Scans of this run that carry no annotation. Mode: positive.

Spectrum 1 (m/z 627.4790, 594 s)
115.1131 21
117.0921 16
173.1545 48
174.1551 5
175.1315 4
185.1371 5
231.1962 8
234.1805 4
311.2231 11
369.2632 8
371.2470 12
387.2758 6
427.3006 4
429.2829 15
445.3133 5
479.9849 4
485.3510 7
487.3326 5
503.3634 7
542.0144 8
543.3828 5
561.4007 4
619.4429 4
624.0385 100
624.3785 5
625.0371 11
625.3716 3

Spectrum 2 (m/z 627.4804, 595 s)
115.1123 17
116.1150 6
117.0896 10
173.1548 55
174.1589 5
175.1334 5
190.9001 5
231.1968 12
255.1614 4
311.2178 7
313.1985 4
369.2640 13
371.2449 15
387.2770 8
427.3068 8
429.2828 9
445.3139 8
477.9971 4
479.9986 4
503.3575 5
542.0133 7
543.3948 5
560.0144 5
561.4000 4
601.4365 6
619.4491 6
623.0402 6
624.0401 100
624.3846 6
625.0466 16
625.3082 5
625.4174 7

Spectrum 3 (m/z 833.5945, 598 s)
99.0801 23
108.0865 16
115.0749 29
117.0922 72
157.1046 46
157.1230 36
175.1349 77
186.1256 48
206.1432 16
215.1483 27
233.1755 51
273.1901 15
313.1993 26
331.2093 24
371.2431 18
387.2391 17
389.2544 84
390.2612 15
445.2834 17
447.2959 100
448.3000 25
503.3240 17
505.3391 94
561.3679 16
563.3789 68
564.3791 20
621.4212 66
622.4267 33
677.4475 21
679.4675 82
680.4697 23
735.4891 16
737.5092 71
738.5089 27
795.5459 51
796.5494 18

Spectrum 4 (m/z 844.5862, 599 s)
117.0927 2
157.1053 1
157.1243 1
175.1336 1
186.1254 1
215.1494 1
233.1772 1
244.1662 1
331.2117 1
337.1086 1
389.2584 2
447.2983 2
505.3354 2
506.3433 1
563.3788 2
564.3822 1
621.4244 1
679.4681 1
680.4740 1
737.5101 2
757.0092 1
795.5468 2
842.6002 1
844.5859 100

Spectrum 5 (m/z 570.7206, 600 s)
99.0807 1
138.0905 1
155.0741 1
174.0734 4
175.0718 2
188.9923 1
203.0929 4
204.0914 2
232.1158 4
233.1130 1
247.0496 1
249.0685 3
251.0600 1
261.1335 2
262.1383 1
307.1086 3
365.1464 2
389.2587 2
447.2923 3
505.3362 1
539.2778 1
563.3761 1
570.7217 100

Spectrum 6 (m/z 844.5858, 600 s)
115.0769 1
117.0921 2
157.1065 1
175.1338 1
186.1286 1
233.1760 1
244.1663 1
273.1881 1
313.2035 1
389.2535 2
447.2984 3
448.3083 1
503.3186 1
505.3386 2
506.3418 1
563.3782 2
564.3829 1
621.4272 2
622.4205 1
679.4670 2
680.4680 1
737.5065 2
738.5087 1
795.5476 1
844.5854 100

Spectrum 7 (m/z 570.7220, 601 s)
155.0780 3
161.0854 1
174.0727 3
175.0694 2
176.0709 1
203.0937 3
204.0910 1
209.0342 2
232.1150 2
233.1108 1
249.0658 2
251.0620 1
261.1347 1
262.1378 1
307.1033 2
365.1486 2
423.1962 2
425.1902 1
447.2953 2
481.2286 1
505.3419 2
563.3781 2
570.7212 100

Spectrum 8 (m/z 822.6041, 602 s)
59.0482 4
87.0443 23
97.0644 6
99.0792 27
101.0954 10
108.0862 85
115.0752 34
117.0913 100
118.0960 7
137.1071 49
157.1239 40
159.1373 9
166.1286 19
173.1181 6
175.1353 94
176.1390 7
177.1396 4
195.1507 6
204.1541 7
233.1782 53
234.1822 4
262.2017 8
273.2125 7
289.2065 5
291.2182 11
309.2291 9
349.2639 6
367.2736 10
417.2567 5
425.3130 13
475.2874 8
483.3586 6
541.3953 5
737.5038 4

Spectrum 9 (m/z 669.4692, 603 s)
117.0924 1
173.1559 2
427.3165 1
666.7159 1
667.3993 4
669.4698 100

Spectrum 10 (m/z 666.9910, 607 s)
157.1227 46
173.1525 100
175.1337 80
185.1367 46
365.1523 48
663.4662 58

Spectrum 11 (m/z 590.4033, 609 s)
117.0909 2
175.0691 2
203.0953 2
233.1108 2
291.1535 2
505.3381 2
588.7324 2
590.4034 100

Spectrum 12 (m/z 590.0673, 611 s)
115.0744 1
117.0911 1
155.0814 2
174.0730 2
203.0956 3
204.0864 1
232.1146 2
233.1144 2
247.0531 1
249.0651 1
261.1393 1
331.2124 1
365.1527 1
389.2523 2
423.2003 1
438.8058 1
447.2991 2
467.8213 1
505.3372 2
563.3777 1
564.3832 1
590.0674 100

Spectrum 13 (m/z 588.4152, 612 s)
117.0888 19
155.0789 35
174.0754 88
175.0704 17
175.1367 23
203.0955 50
232.1165 100
249.0658 37
261.1365 48
307.1066 21
309.1013 18
313.2011 40
389.2526 30
409.2696 19
409.7793 19
447.2996 26
483.2256 19
496.3344 17
505.3383 19
558.0222 72
563.3878 21

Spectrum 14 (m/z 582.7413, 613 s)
115.0753 19
117.0904 39
157.1207 18
175.1349 33
186.1253 27
233.1762 20
313.2017 30
331.2114 16
342.2262 28
351.2305 40
351.7312 16
371.2462 21
379.7461 15
380.2486 70
380.7553 19
389.2552 100
390.2547 16
400.2687 17
409.2697 63
409.7708 24
429.2849 17
438.2920 51
438.7943 34
445.2791 29
447.2961 80
448.3040 22
467.3127 69
467.8133 18
496.3335 40
496.8361 19
503.3258 25
505.3387 64
525.3516 24
561.3661 16
563.3824 20
579.3570 17

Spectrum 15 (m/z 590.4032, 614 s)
99.0798 1
174.0753 2
175.0708 1
203.0937 1
204.0943 1
232.1167 2
233.1091 1
247.0517 1
249.0640 1
251.0604 1
307.1074 1
313.2003 1
331.2140 1
389.2619 2
390.2618 1
409.2716 1
438.2852 1
447.2965 2
481.2293 1
496.3262 1
503.3326 1
505.3348 1
539.2797 1
541.2748 1
563.3845 2
564.3832 1
587.4509 1
590.4032 100

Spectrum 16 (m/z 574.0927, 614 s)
87.0438 50
97.0650 13
99.0809 29
101.0973 11
108.0864 100
115.0760 50
117.0924 67
137.1062 30
157.1019 13
157.1239 57
166.1283 29
175.1347 47
186.1277 11
195.1481 15
215.1440 12
233.1788 28
291.2195 13
313.2017 25
331.2096 18
353.2295 10
371.2469 22
389.2535 73
390.2552 11
429.2868 18
445.2757 13
447.2958 73
448.3009 28
487.3323 9
503.3228 19
505.3352 60
506.3383 21
545.3718 11
561.3527 10
563.3816 37
564.3790 17
570.7143 9

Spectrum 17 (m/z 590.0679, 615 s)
99.0792 1
115.0772 1
117.0931 1
155.0804 2
157.1047 1
174.0724 2
175.0707 1
186.1276 1
203.0956 3
204.0922 1
232.1156 1
233.1119 1
247.0505 1
249.0569 1
261.1335 2
262.1381 1
331.2114 1
365.1459 1
380.2422 1
389.2549 3
438.2880 1
447.2994 2
496.3367 2
505.3374 2
563.3795 1
590.0680 100

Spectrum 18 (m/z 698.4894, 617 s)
115.1121 2
173.1597 2
185.1368 2
698.4913 100

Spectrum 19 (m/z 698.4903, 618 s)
173.1548 2
190.9066 1
690.7034 1
698.4891 100

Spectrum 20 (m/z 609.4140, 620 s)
115.0776 2
117.0925 3
203.0966 5
233.1129 4
313.1961 2
387.2333 2
389.2516 2
467.3092 2
505.3283 2
563.3759 2
609.4174 100

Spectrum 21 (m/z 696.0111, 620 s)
115.1128 71
173.1559 100
369.2464 38
692.4966 39

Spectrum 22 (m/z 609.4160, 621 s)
115.0742 1
117.0903 1
157.1027 1
157.1259 2
175.1350 2
204.0938 1
233.1125 1
261.1143 1
307.1055 1
380.2474 2
389.2554 2
409.2609 1
438.7945 1
445.2837 1
447.2948 2
467.3025 1
503.3263 2
505.3353 3
525.3527 1
525.8541 1
563.3753 1
604.1222 1
609.4148 100

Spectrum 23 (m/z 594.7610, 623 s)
79.0629 14
81.0319 11
87.0448 57
99.0804 37
101.0948 8
108.0861 100
115.0756 50
117.0914 86
137.1079 47
157.1249 53
166.1285 39
175.1341 75
186.1206 10
195.1501 17
233.1777 43
255.1603 16
273.1714 12
291.2186 14
313.2034 13
331.2101 16
371.2408 14
387.2354 14
389.2550 57
390.2619 10
429.2815 15
445.2824 13
447.2954 72
448.2949 14
487.3338 10
503.3261 21
505.3374 48
506.3439 22
561.3613 9
563.3801 37
564.3846 14
591.4028 8

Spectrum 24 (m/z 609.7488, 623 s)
115.0745 1
117.0937 1
155.0811 1
174.0750 1
175.0695 1
175.1364 1
186.1254 1
203.0917 2
204.0903 1
232.1157 1
233.1126 1
313.2000 1
351.2304 1
380.2523 1
380.7480 1
389.2548 2
409.2673 1
438.2903 1
445.2777 1
447.2918 2
448.2956 1
467.3073 1
505.3363 2
554.8733 1
563.3821 2
608.0652 1
609.7496 100

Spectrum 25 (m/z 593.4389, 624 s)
59.0512 13
79.0649 12
81.0315 15
87.0443 34
99.0806 35
108.0867 100
115.0744 46
117.0912 70
118.0953 11
137.1071 35
157.1228 49
166.1292 41
175.1357 60
177.1176 11
186.1246 15
215.1647 12
233.1764 31
313.2033 12
331.2118 23
389.2543 69
390.2559 11
429.2862 20
445.2793 19
447.2986 55
448.2940 16
487.3314 11
503.3209 12
505.3362 50
506.3423 11
561.3631 12
563.3833 30
564.3846 10
590.0731 26
590.4033 35
590.7363 21
591.0659 11

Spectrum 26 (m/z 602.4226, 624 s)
115.0751 20
117.0926 39
157.1040 18
175.1352 36
186.1247 19
233.1762 20
313.2022 38
331.2117 30
342.2216 23
351.2265 34
351.7297 18
371.2445 28
380.2495 80
380.7514 26
387.2390 23
389.2544 72
409.2693 80
409.7731 33
429.2847 25
437.2834 16
438.2905 82
438.7931 23
445.2826 17
447.2971 100
448.2987 18
467.3113 59
467.8110 26
487.3248 18
496.3326 43
496.8362 27
503.3238 16
505.3390 59
525.3508 34
554.3734 18
563.3803 27
564.3868 17

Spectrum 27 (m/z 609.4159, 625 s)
99.0818 1
117.0908 2
155.0785 1
174.0747 2
175.0720 1
175.1361 1
203.0970 1
209.0333 1
232.1146 1
233.1132 1
249.0640 1
261.1313 1
307.1044 1
351.2274 1
380.7527 1
389.2558 2
409.2687 1
409.7676 1
438.2935 1
447.2991 2
448.3017 1
467.3056 1
467.8161 1
496.3329 1
503.3219 1
505.3408 1
563.3747 2
609.4149 100

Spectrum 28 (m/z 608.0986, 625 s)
87.0425 29
108.0851 30
117.0923 46
155.0812 78
174.0753 43
175.0683 32
175.1337 59
203.0944 70
204.0919 51
232.1138 86
233.1128 30
261.1389 51
307.1072 28
331.2122 45
371.2402 45
380.2489 38
389.2513 69
409.2720 58
409.7731 26
438.2919 57
438.7933 27
447.2987 100
448.2947 25
467.3085 53
496.3333 37
496.8332 28
505.3370 57
563.3815 69
564.3873 26

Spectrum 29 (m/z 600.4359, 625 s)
115.0742 18
117.0914 47
175.1326 34
186.1249 26
215.1464 15
233.1787 15
313.2029 31
331.2116 32
342.2220 29
342.7220 17
351.2273 32
351.7303 16
371.2441 32
380.2465 57
380.7549 27
389.2532 83
390.2593 20
409.2696 77
409.7723 38
429.2831 23
437.2820 33
438.2919 79
438.7910 35
447.2968 100
448.3000 33
458.3092 16
467.3102 69
467.8152 33
496.3336 37
496.8338 30
503.3190 22
505.3390 62
516.3540 15
525.3522 25
554.3726 20
563.3770 36

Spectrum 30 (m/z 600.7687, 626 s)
115.0760 21
117.0923 52
157.1071 19
175.1337 38
186.1278 32
233.1755 27
313.2023 47
331.2115 29
342.2203 24
351.2275 32
371.2438 37
380.2498 68
380.7489 26
387.2367 18
389.2534 91
390.2576 19
409.2702 60
409.7697 33
429.2837 21
438.2889 60
438.7932 52
445.2791 20
447.2963 100
448.3009 25
467.3100 74
467.8131 39
487.3229 24
496.3318 48
496.8339 27
503.3241 23
505.3370 69
506.3418 18
525.3523 23
525.8552 20
545.3704 16
563.3787 45

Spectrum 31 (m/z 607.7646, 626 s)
117.0899 49
155.0811 33
157.1192 24
174.0747 56
175.0726 40
175.1338 28
203.0945 89
232.1167 91
233.1135 28
261.1388 44
313.2029 31
331.2138 28
371.2426 29
380.2439 30
389.2523 79
409.2711 48
438.2906 53
438.7965 25
445.2758 29
447.2957 75
448.2979 33
467.3106 58
496.3363 44
505.3345 83
525.3546 26
525.8601 24
563.3786 100
604.4052 25

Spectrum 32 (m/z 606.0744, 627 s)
117.0909 72
155.0791 42
157.1057 24
174.0730 71
175.1359 36
203.0964 39
204.0909 24
232.1150 54
233.1782 36
261.1342 33
313.2021 39
331.2124 55
351.2299 48
351.7310 26
371.2433 33
380.2505 39
380.7498 37
389.2539 100
409.2696 59
409.7703 52
438.2923 61
438.7920 72
447.2963 78
448.2955 40
467.3120 61
467.8165 66
496.3358 44
496.8351 42
497.3333 26
505.3372 66
506.3435 29
525.3532 43
525.8592 28
554.8715 26
563.3828 33
604.4086 24

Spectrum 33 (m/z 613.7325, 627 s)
115.0766 3
117.0903 5
175.0714 3
203.0902 3
209.0322 5
232.1147 3
233.1753 4
247.0527 4
249.0527 3
305.0916 3
365.1458 5
367.1417 3
389.2513 4
447.2976 3
481.2343 4
505.3400 3
540.2750 3
563.3792 6
597.3157 4
609.4108 3
609.7474 12
610.0823 59
610.4183 100
610.7538 49
611.0895 14
611.4108 5
611.9022 4

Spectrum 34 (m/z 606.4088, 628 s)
117.0925 30
155.0821 40
174.0715 84
203.0940 55
204.0927 32
232.1166 62
233.1129 25
249.0673 25
261.1366 32
290.1570 25
307.1038 24
313.1968 26
331.2170 43
365.1366 28
371.2436 31
380.2452 33
380.7471 24
389.2558 100
390.2581 24
409.2693 60
438.2922 51
438.7907 52
439.2947 26
445.2779 29
447.2963 86
448.2985 25
467.3115 42
467.8123 45
497.3310 35
505.3378 55
506.3430 31
526.3555 26
563.3820 66

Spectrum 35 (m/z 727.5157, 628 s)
117.0925 4
173.1546 3
175.1340 2
727.5109 100

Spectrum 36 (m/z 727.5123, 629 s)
115.1100 2
117.0914 3
173.1526 3
727.5108 100

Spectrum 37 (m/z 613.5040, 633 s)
87.0432 3
99.0814 5
101.0964 2
108.0867 12
115.0752 7
117.0920 9
137.1058 6
157.1220 5
166.1273 7
174.0730 2
175.1353 5
177.1206 2
186.1248 2
195.1497 2
233.1763 6
331.2096 2
371.2385 3
387.2339 3
389.2542 6
429.2836 2
445.2797 3
446.2845 2
447.2956 7
503.3264 3
505.3350 7
561.3270 2
563.3770 7
564.3860 2
609.7498 14
610.0819 38
610.3447 3
610.4173 28
610.7459 6
611.4014 5
611.8896 2
613.5054 100

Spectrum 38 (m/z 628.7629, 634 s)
115.0773 1
117.0933 2
155.0788 1
174.0735 1
175.0720 1
203.0925 2
232.1141 1
233.1765 2
247.0541 1
313.2039 2
331.2099 1
351.2316 1
351.7258 1
371.2459 1
380.2504 2
387.2362 1
389.2532 2
423.1964 1
438.2874 3
447.2950 5
467.3081 2
496.3296 2
496.8355 1
505.3349 3
525.3568 1
525.8582 1
563.3837 3
621.4251 1
628.7603 100

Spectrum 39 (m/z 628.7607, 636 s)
115.0768 1
117.0912 2
155.0796 1
174.0733 2
175.0712 1
175.1335 1
203.0939 1
204.0952 1
232.1169 2
249.0640 1
261.1384 1
307.1068 1
313.2038 1
331.2130 1
351.2291 1
380.2521 2
389.2554 2
409.2701 2
409.7692 1
438.2910 2
438.7837 1
445.2791 1
447.2969 4
467.3147 2
496.3310 1
503.3185 1
505.3363 2
525.8546 1
563.3798 2
621.4234 3
622.4226 1
628.7617 100

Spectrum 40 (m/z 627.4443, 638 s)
117.0913 13
155.0824 9
157.1038 9
174.0732 15
175.1355 13
203.0926 14
204.0932 9
215.1463 10
232.1162 16
261.1376 11
290.1591 9
313.2033 11
331.2124 11
371.2424 9
380.2496 10
389.2536 27
409.2692 19
438.2922 14
438.7928 15
447.2968 31
467.3155 16
467.8096 13
496.3427 11
496.8376 11
505.3412 27
506.3419 9
525.3580 9
542.0167 12
563.3780 22
619.4053 8
621.4242 20
622.4246 10
624.0370 100
625.0367 16

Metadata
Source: Homo sapiens
Instrument: maXis
Preparation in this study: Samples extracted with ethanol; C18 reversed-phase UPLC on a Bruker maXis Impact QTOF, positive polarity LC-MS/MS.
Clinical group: healthy late preterm infant
Method: C18 RP-UPLC maXis Impact positive mode
Material: skin swab
Keywords: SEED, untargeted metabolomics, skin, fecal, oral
